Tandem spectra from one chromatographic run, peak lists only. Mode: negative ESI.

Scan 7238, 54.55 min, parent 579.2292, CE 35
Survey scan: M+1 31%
535.3380:999

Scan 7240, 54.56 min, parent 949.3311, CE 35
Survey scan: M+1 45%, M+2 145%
269.1466:125 299.2714:90 361.3045:96 473.1569:48 514.9380:39 587.2223:999 589.0155:26 605.1534:680 611.2573:42 647.0679:20 679.4809:54 742.9545:34 823.2036:34 889.1152:491 905.8032:23 931.3289:350

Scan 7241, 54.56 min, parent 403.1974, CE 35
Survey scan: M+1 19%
241.1215:171 249.0530:999 385.3264:25

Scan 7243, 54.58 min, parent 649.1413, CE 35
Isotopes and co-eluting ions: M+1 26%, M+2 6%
298.0264:32 313.2363:132 355.2670:23 400.3757:25 409.0865:34 437.4215:35 473.4085:26 498.8322:25 517.2670:41 552.1642:23 560.6478:31 563.3676:39 585.3454:22 586.2148:45 587.2489:108 588.2401:63 589.2766:214 600.0207:24 603.2298:224 604.4689:336 605.2902:999 606.2421:125 607.3564:170 613.1718:82 627.0015:37 628.9622:24 630.2581:213 631.3307:194

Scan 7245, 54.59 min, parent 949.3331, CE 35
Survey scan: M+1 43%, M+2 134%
269.1564:116 299.3537:22 343.1535:53 361.3582:125 377.1702:33 473.1115:29 555.3110:33 563.3032:93 587.1525:999 605.2308:586 629.2750:21 757.6249:36 829.0165:32 831.3863:24 832.2860:30 887.3712:26 889.2383:285 905.5574:37 907.3627:71 913.4904:45 931.3063:679

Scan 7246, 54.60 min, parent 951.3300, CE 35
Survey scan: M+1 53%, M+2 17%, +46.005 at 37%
265.1765:47 284.0230:78 285.1349:26 295.3223:29 296.1705:43 299.3065:93 300.2799:52 334.3997:63 355.2840:125 356.0309:23 397.2635:206 398.2770:88 433.1867:780 434.2800:999 501.1221:21 507.4392:20 563.3718:38 588.0890:21 607.4348:24 608.2656:30 710.3463:28 776.2844:83 817.2642:27 818.2618:28 892.5283:37 908.2652:78 934.4724:75

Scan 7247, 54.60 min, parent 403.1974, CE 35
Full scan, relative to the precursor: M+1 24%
160.9262:39 241.2540:105 249.1322:999 359.1318:39

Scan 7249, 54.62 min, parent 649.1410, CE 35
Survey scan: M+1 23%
313.2162:126 354.7228:22 403.0284:30 456.5262:26 473.4739:54 486.7205:22 499.1457:46 505.3344:39 523.0676:21 524.2485:33 560.6765:23 563.3489:25 576.2847:21 586.0850:36 587.2921:64 588.2689:117 589.1153:127 603.4773:102 604.4536:387 605.2575:999 606.2289:67 607.1650:110 626.4943:29 630.3356:156 631.2608:157

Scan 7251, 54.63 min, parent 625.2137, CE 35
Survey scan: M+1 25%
181.0248:42 225.1225:68 241.0239:21 285.1854:42 373.2158:25 399.1494:999 417.2070:106 579.3044:21 580.6277:54 581.3702:381 607.3771:98

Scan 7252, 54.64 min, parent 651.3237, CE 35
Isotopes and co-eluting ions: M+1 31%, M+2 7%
457.3905:56 475.3190:999 589.2968:52 591.3017:75 607.1438:53 633.3618:170

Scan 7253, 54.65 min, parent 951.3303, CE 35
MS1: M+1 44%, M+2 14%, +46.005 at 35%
284.2133:67 285.1820:49 295.1333:77 299.1325:136 300.0386:76 355.1306:166 356.2274:50 397.1738:117 398.2021:77 426.9312:56 428.0742:53 433.1887:999 434.1975:896 456.8138:25 607.1111:62 608.4445:43 770.1838:28 775.1473:37 776.2313:44 818.1791:25 858.3195:30 891.0970:22 908.2794:143 934.5603:87

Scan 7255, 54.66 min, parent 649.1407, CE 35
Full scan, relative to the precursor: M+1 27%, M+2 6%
313.1803:60 343.1396:30 403.1628:29 519.3826:23 569.0719:38 587.3657:38 588.2347:113 589.1526:90 603.1675:97 604.4037:325 605.2065:999 606.1395:127 607.3041:62 613.2626:24 626.5112:22 627.2116:30 630.2933:152 631.1624:152

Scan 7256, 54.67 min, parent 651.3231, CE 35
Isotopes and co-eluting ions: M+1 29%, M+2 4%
457.4125:65 475.4150:999 589.3422:46 591.2624:74 607.1688:59 633.3748:164

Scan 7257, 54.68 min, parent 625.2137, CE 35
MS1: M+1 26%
181.1976:41 225.1555:81 267.2318:23 285.1668:52 373.1215:31 399.1978:999 417.2200:146 449.3721:23 580.2424:75 581.2983:468 607.2665:168

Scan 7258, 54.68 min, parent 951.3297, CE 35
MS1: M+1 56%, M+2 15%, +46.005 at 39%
283.8987:96 285.1546:25 295.2861:87 296.2894:52 299.1115:277 300.2807:133 307.3517:25 355.0215:231 356.3829:72 397.1867:187 398.2581:106 427.0213:80 428.2751:69 433.1352:999 434.3259:983 564.4044:27 682.4747:34 772.2345:55 776.1061:27 818.1730:36 908.2231:110 916.1440:21 934.5217:78

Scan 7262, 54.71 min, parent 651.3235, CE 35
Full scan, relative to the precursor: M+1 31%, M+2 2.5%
457.4245:47 475.3442:999 589.3578:48 591.3073:80 607.2346:60 633.4030:162

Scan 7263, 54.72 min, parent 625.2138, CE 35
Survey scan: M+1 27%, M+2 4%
181.0368:52 225.1023:88 240.9810:33 285.0889:86 299.0827:25 300.1718:21 323.0611:50 324.1849:52 325.1745:30 373.2799:35 399.1564:999 400.1599:20 417.0955:157 578.9809:22 580.5029:97 581.3679:516 606.5773:34 607.2527:100

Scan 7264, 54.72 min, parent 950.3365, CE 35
269.0052:137 474.3671:179 587.5148:377 588.4829:999 606.2524:128 611.3785:188 630.2365:146 671.2107:151 746.3869:251 757.4118:92 758.2945:124 774.1490:413 888.7875:344 889.6373:100 890.3573:596 906.4147:731 907.4201:109 932.3314:585

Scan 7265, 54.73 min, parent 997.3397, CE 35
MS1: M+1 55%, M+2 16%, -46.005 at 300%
317.2206:206 449.3191:471 489.2371:270 516.2613:158 524.8998:159 545.3284:483 546.3395:954 547.3168:963 563.5602:626 565.1464:239 579.2595:253 587.3774:221 626.6706:300 653.1954:221 715.8781:119 751.2697:339 756.2764:204 791.3750:135 799.2777:135 805.7183:157 833.3623:212 848.9510:125 861.0682:324 953.0112:695 954.7988:133 961.4496:189 978.7556:484 979.5569:999

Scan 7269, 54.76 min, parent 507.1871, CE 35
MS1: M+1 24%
155.0625:198 162.9722:838 181.1579:40 193.1003:28 195.1166:67 199.1820:999 213.2248:50 223.1571:74 241.1756:439 253.0614:108 255.1853:31 265.2527:29 279.3192:55 283.0430:561 325.1570:24 343.2091:996 345.2504:20 417.1263:22 447.3999:24 461.1952:68 476.5542:36 488.4168:24 489.5297:20

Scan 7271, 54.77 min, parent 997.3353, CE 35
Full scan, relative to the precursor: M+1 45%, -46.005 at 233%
301.3010:137 421.3538:194 437.1879:355 439.2529:146 545.2797:584 546.2405:999 547.2053:786 563.2446:203 564.2963:191 587.2150:357 605.3486:136 751.1314:738 759.2802:208 762.7896:256 767.2004:151 829.1897:137 853.2064:111 867.4336:345 889.6364:145 903.4218:234 909.5012:138 919.4076:112 935.0396:910 938.9012:242 951.2920:351 951.8979:113 979.4253:441 980.3411:113

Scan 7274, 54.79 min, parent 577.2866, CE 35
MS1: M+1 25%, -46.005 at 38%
531.3104:999

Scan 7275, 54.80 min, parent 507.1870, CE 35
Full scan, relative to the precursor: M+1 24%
155.1261:176 163.0605:727 179.0087:28 181.1033:50 191.2036:25 193.1004:55 195.1619:24 199.0447:999 213.0685:65 223.1376:79 241.1546:469 253.1600:99 255.0559:67 283.1066:562 295.1939:24 325.0613:27 343.1050:910 344.2956:29 461.2283:69 462.3401:40 463.3456:39

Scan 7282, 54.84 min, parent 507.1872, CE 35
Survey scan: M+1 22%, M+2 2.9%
155.0869:215 163.0600:798 181.1239:38 193.1088:29 195.1395:26 199.1403:999 213.1875:59 223.1691:60 237.0101:46 241.1507:421 253.1549:142 255.2316:64 279.1838:23 283.1544:502 295.1384:22 325.2623:39 343.0723:858 345.2265:38 461.8944:64 463.2052:24 485.5350:26 488.0863:22

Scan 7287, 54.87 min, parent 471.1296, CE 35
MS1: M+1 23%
145.0593:43 163.0803:594 289.1246:23 307.1965:999 325.0781:32 369.0858:22 427.2882:532

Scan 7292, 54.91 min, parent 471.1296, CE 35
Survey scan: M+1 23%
145.1054:31 163.0688:569 289.1719:40 307.1135:999 369.0702:24 427.1782:452

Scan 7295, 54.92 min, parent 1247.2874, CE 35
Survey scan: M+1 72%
479.0910:45 581.7693:57 657.1089:44 777.1496:114 809.4872:23 923.0842:75 1024.4161:57 1033.0964:47 1100.7765:56 1103.2053:111 1160.6237:62 1161.5410:37 1184.9305:21 1200.9968:57 1203.1670:999 1203.8290:33 1228.9595:65 1229.7738:60

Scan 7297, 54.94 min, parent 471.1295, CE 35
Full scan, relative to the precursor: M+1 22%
144.9918:43 162.9872:580 289.0800:21 307.0908:999 325.2073:47 427.2304:494

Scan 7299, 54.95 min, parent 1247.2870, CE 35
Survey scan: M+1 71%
562.4080:26 621.1964:22 738.8010:22 793.0852:35 890.7037:24 929.1859:88 1049.4934:57 1066.6160:26 1089.3330:64 1106.3823:26 1111.4402:28 1113.7828:41 1146.1721:66 1153.8644:85 1159.6423:32 1161.3623:70 1203.0166:999 1203.6317:402 1216.5361:49 1224.9907:58 1228.9442:239 1229.7778:40

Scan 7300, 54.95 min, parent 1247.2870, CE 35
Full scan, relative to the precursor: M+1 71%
876.6083:66 982.1359:29 1004.8599:38 1060.1244:60 1070.7590:136 1162.1451:317 1186.1089:77 1200.0070:41 1200.7310:35 1203.6808:365 1204.3949:999 1211.3337:49 1216.1118:32

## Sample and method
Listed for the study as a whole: Petroselinum crispum, blank sample
Instrument: LTQ-FT (Thermo Fisher Scientific)
Sample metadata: tissue: shoot; treatment: greenhouse grown, 34S labeled; organism: Petroselinum crispum; cultivar: Paramount
Title: LC-MS analysis of parsley
